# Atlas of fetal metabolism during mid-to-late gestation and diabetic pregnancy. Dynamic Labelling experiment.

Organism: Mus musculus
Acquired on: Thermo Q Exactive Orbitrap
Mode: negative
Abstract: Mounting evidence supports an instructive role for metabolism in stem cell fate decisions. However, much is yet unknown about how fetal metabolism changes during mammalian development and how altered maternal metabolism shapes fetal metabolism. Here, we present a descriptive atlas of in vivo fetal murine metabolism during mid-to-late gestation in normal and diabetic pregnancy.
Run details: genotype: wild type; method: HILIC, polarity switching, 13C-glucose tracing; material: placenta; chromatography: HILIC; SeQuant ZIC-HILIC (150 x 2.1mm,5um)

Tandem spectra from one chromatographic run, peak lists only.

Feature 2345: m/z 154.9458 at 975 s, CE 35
strong (>30%): 154.9456
weak (<5%): 76.9683 136.9350 136.9475

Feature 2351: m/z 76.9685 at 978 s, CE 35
strong (>30%): 76.9685
weak (<5%): 58.9705 59.9657

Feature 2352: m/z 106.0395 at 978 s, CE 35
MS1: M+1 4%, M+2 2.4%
strong (>30%): 106.0395
medium (5-30%): 64.0179 65.0130
weak (<5%): 88.5756

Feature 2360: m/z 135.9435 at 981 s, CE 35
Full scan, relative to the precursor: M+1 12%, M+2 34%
strong (>30%): 109.9405 135.9435
medium (5-30%): 96.0312 109.0394
weak (<5%): 95.0239 106.0394

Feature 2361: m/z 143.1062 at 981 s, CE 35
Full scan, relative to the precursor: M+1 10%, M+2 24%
strong (>30%): 143.1060
medium (5-30%): 99.0438 105.6591 135.4665
weak (<5%): 63.1339

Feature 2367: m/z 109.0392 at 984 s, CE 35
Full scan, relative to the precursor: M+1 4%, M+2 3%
strong (>30%): 58.3809 59.3043 62.0115 68.0127 71.3200 72.5200 78.7448 83.0117 86.4342

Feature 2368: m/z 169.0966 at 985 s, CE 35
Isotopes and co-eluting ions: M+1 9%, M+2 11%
strong (>30%): 169.0968
medium (5-30%): 71.0124 125.0952
weak (<5%): 65.0058 68.9834 82.0282 117.9662 125.8680

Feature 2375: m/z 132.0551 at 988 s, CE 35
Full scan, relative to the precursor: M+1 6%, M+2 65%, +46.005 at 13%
strong (>30%): 115.9191
medium (5-30%): 65.0129 67.0285 71.0124 79.0707 91.0286 95.8618 106.0393 115.0023

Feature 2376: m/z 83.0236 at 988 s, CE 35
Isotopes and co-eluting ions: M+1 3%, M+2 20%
strong (>30%): 83.0236
weak (<5%): 53.9649 59.9837 66.9386

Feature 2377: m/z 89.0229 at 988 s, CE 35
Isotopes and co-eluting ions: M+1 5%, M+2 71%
strong (>30%): 89.0229
medium (5-30%): 53.0260 73.0099 74.9897

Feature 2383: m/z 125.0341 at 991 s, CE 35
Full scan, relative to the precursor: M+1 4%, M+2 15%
strong (>30%): 65.9969 125.0344
medium (5-30%): 63.0023 69.0598

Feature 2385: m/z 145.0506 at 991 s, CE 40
strong (>30%): 65.9993 85.0280 87.0073 106.0400 110.1139 120.0183 127.0303
